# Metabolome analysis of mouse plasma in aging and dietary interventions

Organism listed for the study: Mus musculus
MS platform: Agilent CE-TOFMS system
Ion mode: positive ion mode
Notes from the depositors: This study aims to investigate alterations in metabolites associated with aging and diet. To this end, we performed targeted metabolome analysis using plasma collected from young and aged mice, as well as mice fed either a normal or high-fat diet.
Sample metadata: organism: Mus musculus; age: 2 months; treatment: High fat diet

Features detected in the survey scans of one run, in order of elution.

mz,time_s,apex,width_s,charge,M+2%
68.021,822,4.0e3,23,-,-
93.053,823,4.1e3,6,-,-
135.024,823,3.1e3,3,-,-
197.229,824,2.6e3,83,-,-
129.029,825,9.0e3,11,-,-
107.073,825,3.4e3,12,-,-
457.352,825,2.7e3,33,-,-
67.266,825,2.7e3,13,-,-
158.094,825,2.6e3,6,-,-
66.700,825,4.0e3,5,-,-
130.158,827,5.3e3,4,-,-
297.245,827,2.5e3,9,-,-
97.212,827,2.4e3,8,-,-
197.224,827,2.2e3,7,-,-
385.291,827,2.8e3,53,-,-
66.917,828,3.3e3,4,-,-
135.028,828,3.0e3,6,-,-
162.995,830,3.7e3,5,-,-
67.025,830,3.3e3,5,-,-
153.031,831,6.8e3,8,-,-
66.757,831,3.8e3,6,-,-
133.075,831,7.5e3,4,-,-
66.860,831,3.4e3,5,-,-
64.019,831,2.8e3,7,-,-
135.023,833,3.6e3,17,-,-
162.991,833,4.4e3,5,-,-
137.032,833,2.4e3,42,-,-
84.961,834,3.0e3,39,-,-
425.219,835,6.8e3,28,-,-
153.035,835,6.5e3,19,-,-
66.418,835,5.8e3,3,-,-
66.460,835,5.5e3,4,-,-
83.149,835,2.6e3,29,-,-
116.996,836,5.0e3,7,-,-
68.076,836,2.5e3,8,-,-
66.851,837,3.8e3,9,-,-
107.073,839,3.2e3,9,-,-
311.254,839,4.7e3,55,-,-
297.238,839,2.8e3,5,-,-
295.154,839,2.7e3,5,-,-
66.380,840,6.1e3,6,-,-
66.540,841,4.9e3,5,-,-
197.229,841,2.5e3,24,-,-
68.997,842,5.4e3,134,-,-
59.050,842,2.8e3,635,-,-
64.980,842,2.7e3,4,-,-
385.298,842,2.5e3,17,-,-
68.017,843,3.8e3,5,-,-
67.380,843,2.5e3,7,-,-
116.991,845,5.2e3,6,-,-
135.028,845,3.3e3,9,-,-
165.063,846,7.7e3,102,-,-
66.024,847,8.5e3,3,-,-
66.611,847,4.7e3,7,-,-
66.931,847,3.3e3,6,-,-
66.653,847,4.5e3,4,-,-
66.296,849,6.7e3,4,-,-
162.991,849,3.7e3,7,-,-
129.033,850,7.9e3,7,-,-
66.719,851,4.1e3,12,-,-
51.106,851,2.4e3,50,-,-
223.109,851,2.3e3,8,-,-
66.319,852,6.7e3,5,-,-
67.389,852,2.5e3,6,-,-
67.342,852,2.4e3,7,-,-
297.239,853,2.6e3,9,-,-
165.008,853,2.4e3,8,-,-
67.026,854,3.3e3,5,-,-
67.219,854,2.9e3,6,-,-
457.346,854,2.7e3,5,-,-
68.997,855,5.3e3,3,-,-
68.022,855,4.0e3,14,-,-
117.010,855,2.7e3,8,-,-
87.080,855,2.5e3,9,-,-
369.301,855,4.7e3,376,-,-
66.917,855,3.3e3,5,-,-
64.019,855,3.0e3,15,-,-
182.038,855,2.8e3,9,-,-
66.601,857,4.5e3,5,-,-
64.985,857,2.7e3,5,-,-
97.203,857,2.3e3,5,-,-
135.024,858,3.7e3,6,-,-
164.985,858,2.2e3,7,-,-
385.291,859,2.5e3,9,-,-
165.015,859,2.3e3,7,-,-
67.162,859,3.7e3,13,-,-
267.228,859,2.7e3,7,-,-
66.230,860,8.1e3,10,-,-
182.033,860,3.1e3,25,-,-
83.149,860,2.6e3,5,-,-
297.239,860,2.5e3,15,1,-
107.069,863,3.9e3,12,-,-
66.936,863,3.2e3,5,-,-
67.460,863,2.3e3,6,-,-
66.747,864,3.9e3,5,-,-
67.214,864,2.9e3,6,-,-
116.996,865,4.9e3,7,-,-
66.672,865,4.4e3,7,-,-
87.077,865,2.3e3,13,-,-
67.517,866,2.2e3,5,-,-
425.213,867,6.1e3,9,-,-
66.945,867,3.5e3,10,-,-
67.186,867,3.3e3,7,-,-
66.253,867,7.9e3,7,-,-
243.182,868,3.3e3,7,-,-
184.170,869,3.6e3,5,-,-
425.219,869,6.4e3,9,-,-
165.008,870,2.4e3,8,-,-
457.353,871,3.0e3,25,-,-
68.017,871,4.4e3,9,-,-
243.187,871,3.7e3,17,2,-
201.112,873,2.3e3,25,-,-
135.028,874,3.4e3,36,-,-
67.219,875,2.9e3,5,-,-
202.480,875,3.8e3,5,-,-
203.085,875,3.2e3,7,-,-
162.996,875,3.1e3,9,-,-
65.968,876,8.8e3,4,-,-
68.021,877,3.8e3,5,-,-
129.033,878,7.7e3,7,-,-
66.230,879,8.3e3,4,-,-
93.050,879,4.2e3,6,-,-
68.072,879,2.7e3,5,-,-
66.795,880,3.9e3,4,-,-
66.418,881,5.7e3,9,-,-
129.029,881,8.6e3,17,-,-
64.016,881,2.6e3,19,-,-
66.394,882,6.0e3,6,-,-
64.019,882,2.7e3,9,-,-
197.224,883,2.3e3,5,-,-
129.033,885,7.2e3,3,-,-
67.243,885,2.9e3,6,-,-
162.990,885,4.6e3,34,-,-
84.962,885,3.1e3,51,-,-
165.014,885,2.7e3,32,-,-
164.985,885,2.4e3,32,-,-
67.162,886,3.9e3,8,-,-
64.923,887,2.4e3,3,-,-
66.818,887,3.6e3,8,-,-
182.033,887,3.1e3,23,-,-
251.073,889,2.8e3,18,-,-
182.038,889,2.8e3,10,-,-
385.291,889,2.8e3,25,1,-
67.460,889,2.3e3,4,-,-
68.017,890,4.2e3,7,-,-
83.149,890,2.6e3,17,-,-
67.522,891,2.2e3,4,-,-
66.775,891,3.7e3,5,-,-
122.059,891,2.3e3,57,-,-
153.035,892,6.4e3,12,-,-
64.019,893,3.1e3,5,-,-
67.299,893,2.5e3,7,-,-
67.366,894,2.5e3,5,-,-
297.239,895,2.6e3,15,-,-
147.041,896,5.8e3,496,-,-
377.329,896,3.1e3,187,-,-
425.219,897,6.8e3,28,1,-
316.287,897,3.4e3,467,-,-
66.024,897,8.9e3,11,-,-
64.016,898,2.8e3,15,-,-
162.995,899,4.0e3,10,-,-
311.254,899,4.7e3,17,1,-
65.991,900,9.1e3,13,-,-
66.606,901,4.3e3,11,-,-
216.197,902,4.5e3,5,-,-
153.035,903,6.4e3,7,-,-
68.024,903,4.2e3,5,-,-
68.067,903,2.7e3,11,-,-
183.211,903,2.4e3,41,-,-
129.033,905,8.4e3,37,-,-
311.254,905,4.7e3,17,-,-
197.229,905,2.6e3,34,-,-
51.106,905,2.4e3,113,-,-
267.228,905,2.4e3,17,-,-
67.228,906,2.8e3,4,-,-
182.038,906,2.7e3,5,-,-
67.474,906,2.3e3,9,-,-
64.980,907,2.7e3,7,-,-
201.112,907,2.4e3,22,-,-
67.247,907,2.8e3,9,-,-
104.071,908,7.7e3,5,-,-
67.446,909,2.3e3,6,-,-
64.976,909,2.7e3,5,-,-
66.254,910,7.3e3,5,-,-
244.098,910,3.0e3,5,-,-
68.017,911,4.0e3,7,-,-
162.991,911,4.3e3,9,-,-
84.959,912,2.3e3,5,-,-
101.009,913,2.7e3,26,-,-
107.072,913,3.3e3,13,-,-
64.016,913,2.8e3,8,-,-
385.291,913,2.5e3,27,-,-
425.213,914,6.0e3,15,-,-
64.976,914,2.7e3,7,-,-
202.183,914,2.5e3,7,-,-
182.033,915,2.8e3,41,-,-
153.035,916,7.2e3,13,-,-
116.996,916,5.7e3,13,-,-
162.991,916,5.2e3,28,-,-
135.027,916,3.3e3,23,-,-
84.962,916,2.8e3,13,-,-
162.995,917,3.7e3,9,-,-
67.276,917,2.7e3,4,-,-
251.073,917,2.7e3,15,-,-
164.985,917,2.2e3,11,-,-
64.947,920,2.3e3,11,-,-
66.024,921,8.6e3,5,-,-
165.007,923,2.3e3,10,-,-
153.031,923,6.8e3,3,-,-
425.219,923,6.7e3,11,-,-
66.526,923,5.1e3,6,-,-
182.038,923,2.6e3,7,-,-
197.229,923,2.3e3,17,-,-
67.304,924,2.6e3,9,-,-
66.964,925,3.0e3,6,-,-
64.020,925,2.7e3,27,-,-
93.050,925,4.4e3,41,-,-
66.728,925,4.0e3,4,-,-
66.691,926,4.2e3,7,-,-
297.245,927,2.4e3,9,-,-
66.766,928,3.7e3,5,-,-
135.028,928,3.1e3,6,-,-
64.016,928,2.9e3,7,-,-
267.235,928,2.3e3,30,-,-
65.968,929,9.2e3,5,-,-
67.021,929,3.3e3,6,-,-
84.077,929,2.3e3,23,-,-
129.033,929,7.2e3,4,-,-
425.213,929,6.6e3,11,-,-
64.975,929,2.7e3,5,-,-
66.352,930,6.4e3,5,-,-
68.998,931,5.6e3,93,-,-
153.031,931,6.8e3,8,-,-
66.230,932,8.2e3,5,-,-
101.009,933,2.4e3,25,-,-
223.103,933,2.2e3,54,-,-
93.051,934,4.4e3,46,-,-
64.942,935,2.3e3,3,-,-
64.017,935,2.6e3,13,-,-
107.064,937,5.2e3,7,-,-
66.254,937,7.5e3,10,-,-
251.073,937,2.6e3,13,-,-
240.145,938,3.9e3,5,-,-
67.026,939,3.3e3,10,-,-
297.239,939,2.9e3,38,1,-
165.015,939,2.5e3,35,-,-
66.024,939,9.0e3,9,-,-
153.035,939,6.6e3,17,-,-
425.220,939,6.4e3,7,1,-
68.021,940,4.1e3,11,-,-
182.038,941,2.7e3,18,-,-
66.710,941,4.1e3,7,-,-
84.077,941,2.2e3,37,-,-
153.031,943,6.1e3,3,-,-
246.210,943,4.9e3,9,-,-
72.081,945,7.1e3,6,-,-
252.181,945,8.4e3,6,-,-
140.071,945,3.2e3,6,-,-
68.068,945,2.5e3,5,-,-
129.029,946,8.2e3,21,-,-
377.330,947,3.1e3,60,-,-
64.021,947,2.6e3,9,-,-
66.606,948,4.5e3,3,-,-
84.960,948,2.6e3,18,-,-
425.220,949,6.5e3,7,-,-
135.028,949,3.3e3,22,-,-
251.073,949,2.5e3,9,-,-
66.860,949,3.5e3,5,-,-
267.228,950,2.5e3,39,-,-
129.033,951,7.6e3,5,-,-
83.149,951,2.6e3,15,-,-
97.172,953,5.0e3,28,-,-
97.203,953,3.3e3,3,-,-
64.980,953,2.6e3,7,-,-
385.291,954,2.8e3,135,-,-
165.063,955,6.6e3,34,-,-
107.069,955,3.9e3,15,-,-
162.991,955,4.7e3,49,-,-
68.072,955,2.5e3,6,-,-
87.078,955,2.4e3,14,-,-
68.018,956,3.9e3,7,-,-
164.985,956,2.5e3,35,-,-
67.404,956,2.3e3,5,-,-
201.112,956,2.3e3,21,-,-
153.035,957,6.7e3,52,-,-
66.634,957,4.4e3,8,-,-
251.073,958,2.5e3,11,-,-
64.905,958,2.3e3,7,-,-
66.296,959,6.9e3,8,-,-
425.213,959,6.5e3,45,-,-
68.997,959,5.5e3,40,-,-
258.210,959,3.8e3,5,-,-
67.318,959,2.7e3,6,-,-
68.022,959,4.1e3,9,-,-
135.024,960,3.6e3,10,-,-
64.020,960,2.9e3,9,-,-
137.032,960,2.2e3,7,-,-
87.080,961,2.6e3,17,-,-
107.073,963,3.4e3,7,-,-
266.199,963,2.8e3,6,-,-
457.346,963,2.7e3,5,-,-
118.091,963,2.5e3,7,-,-
129.029,964,8.6e3,11,-,-
66.700,964,4.0e3,10,-,-
107.069,965,4.0e3,9,-,-
64.016,965,2.9e3,3,-,-
66.846,968,3.5e3,7,-,-
101.009,968,2.7e3,33,-,-
84.963,968,2.7e3,16,-,-
272.188,969,2.2e3,5,-,-
377.323,970,3.0e3,7,-,-
67.295,970,2.8e3,7,-,-
130.086,970,2.6e3,7,-,-
297.239,970,2.3e3,5,-,-
83.150,971,2.6e3,34,-,-
129.033,971,8.7e3,10,-,-
64.016,971,2.6e3,3,-,-
66.024,973,8.4e3,7,-,-
266.199,974,4.5e3,6,-,-
86.098,974,3.1e3,5,-,-
93.053,975,4.0e3,4,-,-
64.942,976,2.4e3,6,-,-
66.601,977,4.5e3,7,-,-
107.069,977,3.7e3,22,-,-
137.032,979,2.3e3,41,-,-
135.024,979,3.4e3,6,-,-
68.075,979,2.6e3,7,-,-
66.357,980,6.5e3,5,-,-
182.033,980,3.2e3,85,-,-
66.024,981,8.5e3,6,-,-
66.776,981,3.7e3,6,-,-
64.905,981,2.3e3,6,-,-
67.479,981,2.2e3,8,-,-
161.059,981,3.6e3,207,-,-
197.224,981,2.4e3,11,-,-
66.230,982,8.4e3,5,-,-
267.228,982,2.2e3,10,-,-
67.304,983,2.6e3,6,-,-
425.219,984,6.5e3,5,-,-
67.446,984,2.4e3,3,-,-
66.211,985,8.6e3,5,-,-
66.371,985,6.3e3,7,-,-
116.986,986,4.6e3,19,-,-
97.172,986,3.7e3,40,-,-
129.033,987,8.0e3,9,-,-
68.022,987,3.9e3,11,-,-
317.214,988,5.1e3,6,-,-
66.828,988,3.6e3,6,-,-
302.198,989,4.6e3,7,-,-
297.245,989,2.3e3,5,-,-
66.230,989,8.1e3,13,-,-
425.213,989,6.0e3,7,-,-
122.059,989,2.6e3,44,-,-
116.991,991,5.2e3,5,-,-
66.615,991,4.6e3,3,-,-
93.054,991,4.0e3,5,-,-
84.962,991,2.6e3,5,-,-
254.161,991,2.3e3,7,-,-
68.997,993,5.4e3,35,-,-
116.986,993,5.3e3,9,-,-
297.239,993,2.8e3,9,-,-
107.073,996,3.7e3,7,-,-
66.615,997,4.3e3,7,-,-
65.996,998,9.0e3,5,-,-
316.280,999,3.0e3,4,-,-
153.031,999,6.6e3,4,-,-
67.026,1001,3.1e3,10,-,-
197.229,1001,2.4e3,34,-,-
64.020,1002,2.5e3,7,-,-
107.069,1003,4.0e3,10,-,-
66.597,1005,4.6e3,4,-,-
251.073,1005,2.7e3,39,-,-
267.229,1005,2.4e3,8,-,-
425.213,1005,6.5e3,36,-,-
83.149,1005,2.5e3,8,-,-
377.323,1006,3.1e3,7,-,-
153.035,1007,7.0e3,9,-,-
116.996,1007,5.0e3,11,-,-
201.112,1007,2.5e3,12,-,-
165.063,1008,6.7e3,63,-,-
162.991,1008,5.2e3,45,-,-
84.963,1008,2.7e3,7,-,-
153.031,1009,6.6e3,7,-,-
93.050,1009,4.5e3,94,-,-
165.015,1009,2.5e3,50,-,-
67.361,1009,2.4e3,5,-,-
197.224,1009,2.4e3,4,-,-
64.016,1011,3.0e3,11,-,-
152.053,1012,4.9e3,7,-,-
84.077,1012,2.3e3,89,-,-
149.086,1013,4.4e3,7,-,-
169.058,1013,4.1e3,8,-,-
130.051,1013,4.0e3,7,-,-
297.239,1014,2.8e3,14,-,-
217.040,1015,2.4e3,8,-,-
385.299,1015,2.2e3,9,-,-
66.662,1016,4.3e3,6,-,-
68.021,1016,4.1e3,3,-,-
64.985,1016,2.8e3,7,-,-
67.375,1016,2.4e3,5,-,-
